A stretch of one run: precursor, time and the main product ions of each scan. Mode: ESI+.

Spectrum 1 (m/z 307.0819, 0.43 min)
(127.0388,100)
(307.0817,97)
(130.0483,71)
(305.1136,24)
(177.0344,14)
(305.0794,14)
(132.0970,13)
(86.9357,12)
(260.0989,12)
(163.0554,9)

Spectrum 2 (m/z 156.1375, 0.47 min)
(156.1372,100)
(133.9805,12)
(113.9600,7)
(124.9965,7)
(110.0374,6)
(83.0487,5)
(131.9753,5)
(129.9751,5)
(134.0191,4)
(139.0001,4)

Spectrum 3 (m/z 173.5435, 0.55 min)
(171.0408,100)
(162.0364,19)
(172.0398,8)
(110.0138,6)
(161.0104,5)
(129.0219,5)
(139.0366,4)
(141.0385,4)
(130.0125,4)
(124.9900,3)

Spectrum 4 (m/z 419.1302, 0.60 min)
(409.1009,100)
(286.0785,83)
(145.0480,76)
(203.0219,37)
(221.0305,29)
(323.0627,23)
(85.0270,22)
(263.0414,20)
(185.0106,19)
(245.0311,16)

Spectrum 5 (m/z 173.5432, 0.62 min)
(171.0397,100)
(162.0387,27)
(137.0292,16)
(158.9925,11)
(128.0213,10)
(119.0156,9)
(142.9888,8)
(144.1031,8)
(111.0208,8)
(132.0195,8)

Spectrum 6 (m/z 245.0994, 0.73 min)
(229.0864,100)
(189.0484,62)
(205.0287,37)
(227.1231,37)
(198.7738,36)
(174.0565,34)
(222.9253,26)
(173.0590,22)
(180.9502,22)
(198.9854,22)

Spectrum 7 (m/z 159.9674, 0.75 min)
(159.9680,100)
(117.9440,31)
(153.0006,29)
(98.9697,25)
(97.9704,24)
(132.0773,23)
(132.9593,23)
(90.9728,18)
(107.9962,18)
(141.9644,18)

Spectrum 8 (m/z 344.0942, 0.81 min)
(344.0960,100)
(138.0508,93)
(182.0387,38)
(152.0471,27)
(333.0489,9)
(227.0724,9)
(291.9109,8)
(199.1467,7)
(306.3736,7)
(240.0462,6)

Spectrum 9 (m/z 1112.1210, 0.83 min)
(191.1169,100)
(160.0740,35)
(148.0758,10)
(192.1216,9)
(161.0772,2)

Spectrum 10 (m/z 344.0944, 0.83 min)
(344.0973,100)
(138.0513,89)
(182.0424,26)
(163.0730,23)
(285.1234,17)
(161.0780,14)
(152.0420,13)
(314.9255,13)
(148.0629,12)
(225.1330,11)

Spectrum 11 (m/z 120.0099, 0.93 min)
(120.0108,100)
(78.9825,7)

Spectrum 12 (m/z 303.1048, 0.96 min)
(303.1061,100)
(259.0949,43)
(131.0449,17)
(193.0449,16)
(229.0480,13)
(301.0254,12)
(156.0677,10)
(143.0503,10)
(263.9089,9)
(227.1080,8)

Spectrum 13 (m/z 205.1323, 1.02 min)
(205.1306,100)
(160.0753,42)
(176.0166,12)
(173.9831,12)
(192.0270,11)
(193.0396,11)
(196.0468,11)
(133.9741,11)
(111.0421,10)
(134.9393,10)

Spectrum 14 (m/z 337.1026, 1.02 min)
(337.1014,100)
(294.9203,14)
(257.0184,11)
(249.0657,9)
(120.0796,9)
(260.9869,8)
(335.0827,8)
(321.8493,7)
(294.8689,7)
(301.9759,6)

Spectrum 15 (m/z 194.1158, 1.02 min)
(194.1173,100)
(184.0516,19)
(168.1423,11)
(184.0767,9)
(134.0678,8)
(171.0574,7)
(179.0409,7)
(170.0424,7)
(176.9778,7)
(121.0650,6)

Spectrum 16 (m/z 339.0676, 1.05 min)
(339.0705,100)
(337.1043,80)
(307.0986,10)
(170.0306,8)
(127.0386,7)
(187.0276,7)
(213.0380,7)
(295.8299,6)
(219.0707,6)
(301.0624,5)

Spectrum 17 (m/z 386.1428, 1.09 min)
(386.1429,100)
(121.0632,50)
(138.0882,13)
(187.0584,5)
(146.0582,5)
(109.0284,3)
(231.0454,2)
(122.0687,2)
(120.8637,2)
(300.1277,2)

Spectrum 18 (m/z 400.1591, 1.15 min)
(400.1583,100)
(121.0643,52)
(152.1046,22)
(356.1698,11)
(127.0380,5)
(85.0271,4)
(197.0138,3)
(163.0583,3)
(215.0216,3)
(145.0514,2)

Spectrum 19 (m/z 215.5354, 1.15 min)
(105.0338,100)
(177.0041,38)
(123.0439,18)
(175.0290,16)
(168.0139,14)
(173.0715,14)
(88.0738,14)
(170.0331,14)
(128.0209,13)
(158.9992,13)

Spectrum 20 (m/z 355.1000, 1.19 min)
(355.1005,100)
(163.0353,22)
(193.0417,13)
(343.0519,12)
(230.9259,12)
(139.0349,11)
(152.0702,10)
(233.0870,10)
(103.0386,9)
(203.0823,9)

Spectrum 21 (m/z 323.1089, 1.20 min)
(323.1102,100)
(281.0755,11)
(234.1116,9)
(321.1258,7)
(157.0490,6)
(102.0084,6)
(242.0379,6)
(159.1028,6)
(187.0459,5)
(224.9581,5)

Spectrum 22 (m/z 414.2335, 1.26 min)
(414.2388,100)
(155.0761,52)
(268.1675,28)
(394.0030,18)
(127.0833,17)
(187.1136,17)
(307.1431,15)
(333.0464,15)
(366.9981,15)
(130.0453,14)

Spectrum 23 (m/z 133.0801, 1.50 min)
(133.0794,100)
(117.0291,13)
(91.0543,11)
(108.0610,9)
(89.1045,9)
(119.0814,7)
(105.0691,7)
(107.0511,7)
(106.0322,6)
(90.1098,6)

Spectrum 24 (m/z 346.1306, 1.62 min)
(225.1120,100)
(195.1015,45)
(181.0833,34)
(311.0770,23)
(91.0526,15)
(180.0709,14)
(229.0813,13)
(226.1128,10)
(225.0692,10)
(164.0797,9)

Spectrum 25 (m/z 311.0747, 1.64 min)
(91.0538,100)
(151.0372,33)
(251.0726,28)
(285.0062,20)
(311.0781,18)
(152.0433,14)
(265.0657,14)
(224.0523,13)
(177.0546,12)
(196.1060,12)

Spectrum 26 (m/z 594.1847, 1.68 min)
(207.0638,100)
(369.1173,23)
(175.0388,22)
(594.1823,15)
(208.0682,13)
(177.0553,5)
(147.0431,4)
(337.0987,4)
(119.0445,4)
(179.0686,3)

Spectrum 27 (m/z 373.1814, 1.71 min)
(373.1809,100)
(177.0538,23)
(371.1611,12)
(195.0629,8)
(327.1612,7)
(195.0814,7)
(248.1245,7)
(249.1295,7)
(137.0594,5)
(227.1007,5)

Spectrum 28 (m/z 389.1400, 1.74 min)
(177.0542,100)
(389.1449,72)
(225.0755,41)
(303.1022,36)
(387.1714,36)
(187.0775,32)
(207.0587,31)
(205.1170,23)
(127.0374,21)
(248.9594,20)

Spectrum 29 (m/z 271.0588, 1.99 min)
(120.0798,100)
(271.0594,57)
(206.0795,43)
(166.0871,34)
(188.0696,26)
(256.1309,26)
(207.0828,24)
(220.0625,24)
(264.0505,22)
(253.0939,17)

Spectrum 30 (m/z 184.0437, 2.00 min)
(159.9653,100)
(141.9557,80)
(133.9875,18)
(177.9785,16)
(159.9404,15)
(131.9746,14)
(120.0790,13)
(125.9883,13)
(123.0776,12)
(139.0746,12)

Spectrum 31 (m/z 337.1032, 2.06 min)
(337.1036,100)
(177.0530,24)
(272.0660,17)
(133.0303,13)
(269.0977,12)
(177.0024,11)
(281.0681,11)
(284.8821,11)
(312.9240,10)
(279.0410,9)

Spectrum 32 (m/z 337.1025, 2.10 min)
(337.1035,100)
(177.0525,28)
(296.0721,19)
(318.1174,16)
(281.0681,14)
(304.0925,14)
(312.9238,13)
(149.0560,13)
(247.0636,11)
(325.1053,11)

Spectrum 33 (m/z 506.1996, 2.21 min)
(207.0642,100)
(175.0368,23)
(506.1998,16)
(208.0687,13)
(147.0414,11)
(369.1189,9)
(177.0546,9)
(138.0876,8)
(119.0471,7)
(351.1013,6)

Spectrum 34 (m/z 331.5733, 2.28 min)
(207.0674,100)
(149.0598,57)
(151.0368,54)
(313.0885,37)
(320.0768,36)
(311.0782,28)
(311.0555,21)
(319.0457,20)
(161.0137,18)
(83.0487,17)

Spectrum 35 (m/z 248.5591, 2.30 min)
(151.0379,100)
(237.0499,55)
(246.0543,41)
(203.0205,25)
(221.0335,17)
(124.9881,11)
(143.0019,11)
(152.0434,9)
(161.0135,7)
(245.0370,7)

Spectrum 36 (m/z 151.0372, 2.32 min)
(151.0379,100)
(111.9284,11)
(132.0040,10)
(116.9298,10)
(129.0070,7)
(88.0159,7)
(146.0318,7)
(128.0165,6)
(148.0175,5)

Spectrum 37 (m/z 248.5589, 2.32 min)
(151.0379,100)
(203.0218,26)
(237.0523,17)
(246.0530,16)
(175.0713,15)
(181.0526,12)
(159.0324,12)
(143.0033,12)
(201.1024,12)
(145.0254,9)

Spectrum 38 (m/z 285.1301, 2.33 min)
(285.1293,100)
(181.0487,17)
(261.0575,14)
(252.0560,8)
(203.0184,4)
(263.0422,3)
(221.0342,3)
(182.0532,2)
(262.0653,1)
(245.0315,1)

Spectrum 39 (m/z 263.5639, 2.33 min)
(181.0495,100)
(203.0226,38)
(261.0653,23)
(245.1384,23)
(252.0629,19)
(185.0124,19)
(124.9899,13)
(221.0358,13)
(187.0972,12)
(111.0420,11)

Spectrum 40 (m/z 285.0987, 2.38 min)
(242.0799,100)
(233.0754,94)
(285.0956,87)
(251.0810,68)
(212.0676,46)
(197.0559,31)
(199.1139,28)
(123.0446,27)
(218.1228,25)
(276.0884,25)

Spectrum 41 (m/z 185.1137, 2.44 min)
(185.1146,100)
(160.9464,8)
(142.9846,8)
(98.9742,6)
(116.9761,6)
(84.9566,5)

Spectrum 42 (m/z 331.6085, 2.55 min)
(167.0700,100)
(311.0867,32)
(320.0917,30)
(149.0587,29)
(202.0510,21)
(269.0837,15)
(237.1238,15)
(116.9870,14)
(273.0791,13)
(167.0225,12)

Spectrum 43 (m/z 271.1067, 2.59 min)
(260.1019,100)
(269.1049,56)
(237.0898,33)
(107.0485,27)
(201.0623,21)
(178.0694,21)
(271.1039,20)
(259.8008,20)
(233.0756,16)
(251.0934,16)

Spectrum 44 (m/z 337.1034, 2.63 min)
(337.1008,100)
(326.1330,17)
(324.0957,12)
(229.0801,10)
(237.0247,7)
(268.1043,7)
(186.9904,7)
(206.9806,7)
(265.0444,7)
(317.0614,7)

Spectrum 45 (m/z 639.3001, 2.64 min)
(475.2726,100)
(333.0602,84)
(457.2600,64)
(207.0633,55)
(151.0375,39)
(325.1038,39)
(433.2540,38)
(440.2472,36)
(179.0742,30)
(177.0553,29)

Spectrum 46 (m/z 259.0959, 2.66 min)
(259.0932,100)
(229.0474,23)
(205.0478,12)
(244.0715,9)
(252.9490,9)
(227.0659,7)
(202.0227,6)
(189.0504,6)
(234.9354,6)
(246.0600,5)

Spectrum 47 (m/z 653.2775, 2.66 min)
(347.0750,100)
(348.0740,17)
(509.1297,15)
(332.0511,13)
(425.2313,13)
(471.2404,9)
(453.2323,8)
(207.0604,8)
(533.2380,7)
(489.2454,6)

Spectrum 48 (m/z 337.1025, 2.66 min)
(337.1028,100)
(315.0900,38)
(324.0959,26)
(207.0632,25)
(175.0365,17)
(279.0707,13)
(294.0632,11)
(158.9961,10)
(222.0313,9)
(267.0599,9)

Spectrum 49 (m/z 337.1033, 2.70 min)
(337.1037,100)
(276.9074,19)
(207.0617,16)
(324.0976,13)
(179.0672,12)
(315.0857,11)
(177.0549,10)
(294.0742,10)
(294.9204,10)
(305.0869,10)

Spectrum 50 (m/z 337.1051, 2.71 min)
(337.1014,100)
(324.1012,14)
(198.7650,11)
(207.0680,10)
(317.9311,10)
(268.8949,9)
(335.1532,9)
(201.0587,9)
(267.0557,9)
(329.1021,9)

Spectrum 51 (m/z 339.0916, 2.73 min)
(337.1065,100)
(177.0526,58)
(272.0615,56)
(179.0704,42)
(325.1042,36)
(263.0584,23)
(145.0277,23)
(281.0718,22)
(321.1051,20)
(137.0584,16)

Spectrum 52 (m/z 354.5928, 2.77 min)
(343.0830,100)
(201.0511,79)
(303.0843,62)
(325.0806,60)
(177.0533,50)
(293.0782,47)
(305.0852,37)
(334.0793,32)
(153.0174,31)
(231.0603,29)

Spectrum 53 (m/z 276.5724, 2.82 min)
(207.0645,100)
(256.0596,93)
(222.0472,86)
(265.0688,62)
(242.0614,36)
(263.0455,35)
(234.9518,31)
(231.0507,30)
(213.0390,25)
(221.0330,21)

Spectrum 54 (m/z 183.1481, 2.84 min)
(156.1383,100)
(183.1466,79)
(141.9597,10)
(176.9801,9)
(157.0459,7)
(133.9818,6)
(136.9524,6)
(98.9851,5)
(174.9860,5)
(97.9641,4)

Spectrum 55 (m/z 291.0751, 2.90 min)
(222.0298,100)
(204.0170,36)
(261.0515,28)
(235.0814,27)
(240.0308,26)
(251.0617,26)
(281.0725,26)
(140.0004,25)
(181.0475,25)
(237.0214,22)

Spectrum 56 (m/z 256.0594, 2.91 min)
(222.0458,100)
(207.0623,100)
(256.0606,98)
(231.0482,37)
(203.0210,29)
(221.0308,26)
(179.0229,18)
(213.0438,13)
(161.0103,12)
(175.0317,11)

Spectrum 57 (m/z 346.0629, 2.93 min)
(346.0583,100)
(332.0536,74)
(324.0493,26)
(203.0023,25)
(237.0076,24)
(219.0177,23)
(162.0259,22)
(273.0399,22)
(289.0334,21)
(142.8427,20)

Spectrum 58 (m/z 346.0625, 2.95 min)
(346.0621,100)
(332.0483,29)
(219.0152,22)
(189.0053,18)
(243.0156,18)
(274.0418,16)
(181.0489,16)
(279.0394,15)
(201.0042,15)
(324.0758,15)

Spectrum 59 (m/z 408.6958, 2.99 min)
(408.6981,100)
(379.1667,26)
(130.0627,19)
(379.6688,11)
(133.0279,9)
(361.9936,9)
(400.2202,9)
(179.0755,8)
(279.0846,8)
(376.1602,8)

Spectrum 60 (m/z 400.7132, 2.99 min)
(400.7116,100)
(389.7213,33)
(153.0545,23)
(390.2292,18)
(385.1186,12)
(339.0875,12)
(371.1082,11)
(373.1222,11)
(311.0914,11)
(167.0689,10)

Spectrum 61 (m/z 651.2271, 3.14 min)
(137.0585,100)
(347.0738,93)
(385.1267,85)
(471.1500,73)
(325.1074,41)
(207.0619,35)
(649.2027,35)
(648.1885,29)
(177.0529,29)
(386.1285,28)

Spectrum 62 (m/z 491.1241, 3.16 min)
(177.0537,100)
(145.0280,22)
(439.1095,19)
(383.1115,10)
(387.0739,5)
(430.0988,5)
(178.0583,5)
(305.0867,4)
(117.0318,4)
(325.1136,4)

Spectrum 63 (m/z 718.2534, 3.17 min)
(387.1425,100)
(209.0794,90)
(191.0693,79)
(151.0383,36)
(137.0570,21)
(181.0836,17)
(181.0476,13)
(388.1471,12)
(385.1330,12)
(417.1550,11)

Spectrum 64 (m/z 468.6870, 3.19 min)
(468.6896,100)
(466.1321,27)
(145.0262,13)
(321.1054,13)
(127.0386,12)
(460.6721,11)
(207.0631,11)
(301.1131,11)
(467.1309,11)
(177.0571,10)

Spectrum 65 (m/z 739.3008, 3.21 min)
(531.2090,100)
(337.1045,89)
(369.1519,70)
(495.1873,65)
(165.0889,47)
(737.2468,46)
(201.0537,42)
(351.1442,42)
(189.0877,39)
(513.1954,35)

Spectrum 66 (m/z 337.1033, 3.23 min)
(337.1017,100)
(177.0569,11)
(263.0668,9)
(238.1171,6)
(197.0133,5)
(234.0645,5)
(294.9102,5)
(105.0327,5)
(137.0895,5)
(115.0544,4)

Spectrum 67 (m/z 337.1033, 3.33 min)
(337.1027,100)
(95.0854,8)
(237.0910,8)
(335.1254,7)
(264.1458,6)
(314.9239,6)
(322.0769,6)
(265.1009,6)
(190.1130,6)
(326.9529,6)

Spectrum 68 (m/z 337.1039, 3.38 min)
(337.0995,100)
(312.9276,21)
(227.2730,12)
(97.9910,11)
(130.0058,10)
(159.1360,10)
(294.9166,10)
(259.0309,9)
(325.1049,9)
(194.1634,9)

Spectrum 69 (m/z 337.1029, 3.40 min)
(337.1056,100)
(145.0978,12)
(299.1271,9)
(207.0678,9)
(287.1418,8)
(107.0815,7)
(295.0883,7)
(108.0831,7)
(268.0975,6)
(291.0739,6)

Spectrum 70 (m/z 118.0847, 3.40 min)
(118.0860,100)
(81.9190,11)
(96.9918,9)
(106.9870,5)

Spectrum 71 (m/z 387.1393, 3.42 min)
(167.0684,100)
(177.0513,46)
(211.0945,15)
(259.1879,15)
(137.0602,9)
(145.0263,8)
(193.0898,8)
(212.1005,8)
(351.1809,7)
(312.0706,6)

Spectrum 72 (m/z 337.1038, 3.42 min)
(337.1025,100)
(312.9308,17)
(177.0499,11)
(322.1009,8)
(319.1526,8)
(135.1159,8)
(241.1107,8)
(318.9269,8)
(155.9722,7)
(185.0457,7)

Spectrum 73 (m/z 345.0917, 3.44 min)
(330.0862,100)
(287.0634,69)
(296.0680,55)
(339.0919,50)
(294.0702,50)
(167.0665,36)
(345.0942,36)
(109.0304,25)
(311.0667,25)
(243.1763,24)

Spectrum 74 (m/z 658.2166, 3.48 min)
(635.1990,100)
(485.1837,74)
(617.1878,27)
(486.1870,26)
(467.1738,24)
(636.1958,21)
(589.1932,21)
(607.2147,19)
(468.1783,19)
(389.1633,16)

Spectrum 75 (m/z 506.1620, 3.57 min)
(221.0817,100)
(177.0531,46)
(506.1686,42)
(377.6596,25)
(482.1511,23)
(423.1279,14)
(365.1202,9)
(384.1357,9)
(483.6589,9)
(93.0720,9)

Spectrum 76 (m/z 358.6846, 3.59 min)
(86.0957,100)
(120.0791,98)
(306.0881,35)
(173.1256,26)
(195.1102,24)
(177.0579,21)
(270.1523,21)
(337.1266,18)
(317.0757,17)
(163.0675,16)

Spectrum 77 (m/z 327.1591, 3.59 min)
(177.0512,100)
(271.0964,68)
(325.1050,41)
(285.1160,40)
(315.0802,39)
(241.0440,37)
(149.0583,35)
(178.0561,34)
(325.1949,33)
(123.0473,25)

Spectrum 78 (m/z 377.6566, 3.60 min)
(377.6559,100)
(368.6524,8)
(362.6515,6)
(354.6523,4)
(369.1520,4)
(360.1464,3)
(363.1530,3)
(354.1491,3)
(210.0800,2)
(297.1424,1)

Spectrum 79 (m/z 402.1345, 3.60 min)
(269.0838,100)
(350.1129,62)
(298.0853,34)
(278.0878,29)
(226.0645,23)
(163.1148,16)
(235.0679,16)
(215.1106,14)
(203.0213,13)
(268.0721,13)

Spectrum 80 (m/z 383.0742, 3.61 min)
(105.0321,100)
(383.0742,25)
(177.0035,9)
(221.0794,9)
(381.2138,8)
(313.1465,7)
(340.6534,6)
(362.1676,6)
(187.1466,6)
(121.0663,6)

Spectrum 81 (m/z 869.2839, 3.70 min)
(783.2480,100)
(869.2787,99)
(784.2488,43)
(586.1642,27)
(765.2350,24)
(785.2548,23)
(167.0676,21)
(354.0963,17)
(785.3049,14)
(355.1154,12)

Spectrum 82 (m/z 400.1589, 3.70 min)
(134.0597,100)
(400.1605,31)
(296.1197,25)
(383.0575,15)
(319.1174,13)
(326.1198,13)
(158.9970,11)
(183.1182,10)
(265.1178,10)
(302.1105,10)

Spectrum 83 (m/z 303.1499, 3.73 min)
(303.1519,100)
(294.1522,14)
(259.0983,13)
(93.0319,7)
(209.0488,7)
(140.9889,6)
(172.0479,6)
(224.0788,6)
(229.0469,6)
(249.1273,6)

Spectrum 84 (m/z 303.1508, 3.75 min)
(303.1509,100)
(184.0892,14)
(111.1185,12)
(149.0973,11)
(279.0777,11)
(281.0768,11)
(282.1668,11)
(259.0941,10)
(233.1151,9)
(190.1028,9)

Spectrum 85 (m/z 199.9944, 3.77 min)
(199.9943,100)
(175.9656,26)
(158.9637,25)
(125.0039,23)
(176.0113,22)
(176.9749,20)
(194.9928,17)
(158.0046,15)
(127.9520,10)
(140.9586,9)

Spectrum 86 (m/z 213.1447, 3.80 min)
(213.1426,100)
(84.9589,45)
(143.9985,30)
(125.9839,17)
(133.9804,16)
(172.9753,16)
(203.0280,15)
(163.9610,14)
(152.0609,12)
(133.0867,12)

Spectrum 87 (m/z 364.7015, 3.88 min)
(86.0954,100)
(136.0730,30)
(120.0829,8)
(167.0820,8)
(138.1251,8)
(282.1404,8)
(339.1743,7)
(193.0970,7)
(242.1132,7)
(153.0927,7)

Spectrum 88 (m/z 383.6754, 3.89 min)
(383.6757,100)
(374.6706,11)
(375.1717,4)
(368.6706,4)
(369.6760,2)
(375.6696,2)
(313.1405,1)
(376.6766,1)
(369.1715,1)
(304.1385,1)

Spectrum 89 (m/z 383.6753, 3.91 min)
(383.6752,100)
(374.6682,11)
(375.1719,8)
(368.6683,5)
(360.6706,2)
(369.6777,2)
(346.6667,1)
(237.1280,1)
(370.1872,1)
(303.1280,1)

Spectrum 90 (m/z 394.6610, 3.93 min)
(279.1415,100)
(270.1351,24)
(383.1515,24)
(288.1433,15)
(81.0693,12)
(171.1163,11)
(259.1258,9)
(392.6740,9)
(211.1443,9)
(313.1336,9)

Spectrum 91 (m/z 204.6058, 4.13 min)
(193.1002,100)
(184.0951,69)
(202.1044,29)
(144.0610,25)
(158.0597,25)
(187.0660,19)
(188.0805,17)
(84.9485,13)
(135.0549,13)
(167.0658,12)

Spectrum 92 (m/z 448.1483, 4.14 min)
(396.1454,100)
(426.1556,41)
(426.6579,17)
(427.1542,12)
(279.0317,8)
(397.6672,8)
(373.1429,8)
(315.1200,7)
(414.8725,7)
(158.9909,7)

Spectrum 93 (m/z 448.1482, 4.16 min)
(396.1423,100)
(426.1611,82)
(426.6565,52)
(219.0202,25)
(245.1387,22)
(427.1623,22)
(279.0308,19)
(261.0263,18)
(321.0450,18)
(401.1385,18)

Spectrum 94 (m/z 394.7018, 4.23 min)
(394.7012,100)
(130.0654,25)
(345.6835,12)
(380.7071,10)
(355.1764,6)
(159.0882,5)
(256.1452,4)
(270.1505,4)
(278.1374,4)
(109.0237,4)

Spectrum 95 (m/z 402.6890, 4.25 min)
(402.6887,100)
(130.0640,10)
(388.6912,3)
(389.1933,3)
(353.1562,3)
(131.0692,2)
(338.1596,2)
(339.1561,2)
(170.0580,1)
(338.6671,1)

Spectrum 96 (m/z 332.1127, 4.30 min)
(332.1081,100)
(317.0900,43)
(149.0591,23)
(274.0688,15)
(109.0266,12)
(259.0381,11)
(260.0556,10)
(316.0537,10)
(302.0823,8)
(248.1942,8)

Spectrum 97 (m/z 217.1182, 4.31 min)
(217.1163,100)
(193.0541,17)
(170.0426,15)
(191.9456,6)
(155.0091,5)
(193.0298,5)
(106.0727,5)
(88.9466,5)
(202.0584,5)
(197.9939,5)

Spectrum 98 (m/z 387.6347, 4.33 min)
(354.1334,100)
(345.1251,91)
(324.1228,76)
(219.0169,61)
(306.1107,56)
(279.0431,40)
(333.1132,40)
(299.1254,33)
(97.0242,30)
(359.0784,30)

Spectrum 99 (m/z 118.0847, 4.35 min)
(118.0855,100)
(103.0067,13)
(74.9310,10)

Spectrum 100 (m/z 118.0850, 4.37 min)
(118.0852,100)
(100.0740,6)

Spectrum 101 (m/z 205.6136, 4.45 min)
(203.1113,100)
(194.1039,76)
(185.0993,55)
(176.0966,20)
(197.0493,18)
(150.0604,18)
(141.0568,17)
(191.0489,17)
(186.0511,16)
(150.0232,14)

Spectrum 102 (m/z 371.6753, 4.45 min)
(371.6758,100)
(362.6725,9)
(349.6647,9)
(284.1165,7)
(350.1572,6)
(350.6680,6)
(354.8848,6)
(340.6579,6)
(327.1624,5)
(328.1450,5)

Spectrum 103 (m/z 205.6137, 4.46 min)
(185.1017,100)
(194.1075,79)
(203.1119,48)
(184.9706,20)
(137.0729,20)
(176.0934,17)
(164.0770,15)
(119.0186,14)
(125.9907,14)
(184.9172,13)

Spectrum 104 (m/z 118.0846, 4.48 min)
(118.0869,100)
(99.0446,7)
(74.9525,7)

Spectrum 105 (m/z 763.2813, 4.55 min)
(515.2257,100)
(455.2040,30)
(516.2289,24)
(203.1156,20)
(109.0264,18)
(231.0485,18)
(161.0648,18)
(135.0809,15)
(175.0762,13)
(497.2101,12)

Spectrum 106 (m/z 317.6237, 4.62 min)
(283.0989,100)
(238.1030,75)
(252.1022,69)
(295.1098,69)
(274.0912,56)
(243.0954,52)
(234.0917,41)
(216.1103,41)
(225.0945,34)
(263.1413,31)

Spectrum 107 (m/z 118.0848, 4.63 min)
(118.0855,100)
(118.1213,23)
(118.0646,13)
(118.1412,4)

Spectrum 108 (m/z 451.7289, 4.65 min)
(451.7257,100)
(381.1865,4)
(443.7555,4)
(389.2039,3)
(437.7271,3)
(368.8840,3)
(450.2087,3)
(437.7018,3)
(315.6571,2)
(395.1901,2)

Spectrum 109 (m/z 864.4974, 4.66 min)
(864.5018,100)
(337.1839,24)
(422.2739,19)
(240.1317,18)
(521.3076,18)
(450.2700,15)
(245.1255,14)
(266.1494,14)
(765.4296,11)
(620.3740,10)

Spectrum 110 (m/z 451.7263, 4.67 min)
(451.7267,100)
(437.7286,4)
(381.1867,2)
(438.2292,2)
(345.6706,2)
(310.1455,1)
(409.6946,1)
(352.6771,1)
(389.1866,1)
(315.6655,1)

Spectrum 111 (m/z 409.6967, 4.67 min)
(409.6975,100)
(130.0642,13)
(360.1771,3)
(395.6945,3)
(170.0574,2)
(131.0651,2)
(339.1583,2)
(388.8918,1)
(374.1811,1)
(281.1049,1)

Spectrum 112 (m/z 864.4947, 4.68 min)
(864.4951,100)
(337.1855,45)
(521.3042,38)
(818.3907,33)
(819.3933,27)
(409.6948,26)
(620.3787,24)
(245.1262,17)
(450.2696,17)
(802.4299,15)

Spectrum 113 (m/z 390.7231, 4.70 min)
(86.0948,100)
(284.1379,30)
(355.2022,24)
(159.0938,23)
(125.0693,16)
(129.0679,15)
(334.1806,15)
(256.1409,11)
(155.0790,10)
(257.1464,10)

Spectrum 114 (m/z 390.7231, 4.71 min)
(86.0956,100)
(159.0941,18)
(355.2083,18)
(284.1418,14)
(256.1426,10)
(320.1886,9)
(390.7205,9)
(115.0816,8)
(143.0787,7)
(319.6913,7)

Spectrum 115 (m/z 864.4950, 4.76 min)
(864.4944,100)
(620.3771,22)
(521.3041,19)
(337.1841,17)
(450.2711,14)
(245.1271,13)
(266.1455,8)
(765.4350,8)
(309.1829,8)
(621.3747,7)

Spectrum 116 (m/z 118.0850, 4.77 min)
(118.0852,100)
(113.9635,6)
(74.9544,5)
(96.9907,5)

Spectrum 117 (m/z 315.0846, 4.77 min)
(315.0892,100)
(282.0952,60)
(149.0592,44)
(300.0645,34)
(254.0555,34)
(294.1030,27)
(282.0529,24)
(251.0955,22)
(273.0799,21)
(218.0773,21)

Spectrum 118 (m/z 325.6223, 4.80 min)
(282.0921,100)
(239.0702,96)
(271.1040,60)
(294.1021,60)
(162.1965,57)
(95.0127,56)
(218.0690,56)
(186.0649,53)
(281.2943,52)
(229.2327,49)

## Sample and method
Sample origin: Citrus sinensis
Acquired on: maXis 4G
Preparation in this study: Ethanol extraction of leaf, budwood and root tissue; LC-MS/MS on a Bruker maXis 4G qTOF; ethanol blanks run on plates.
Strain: Temple scion
Material: Budwood
Disease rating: 3
Extract: ethanol
Setting: orchard grove
Genotype: rootstock Cleopatra Mandarin
Study: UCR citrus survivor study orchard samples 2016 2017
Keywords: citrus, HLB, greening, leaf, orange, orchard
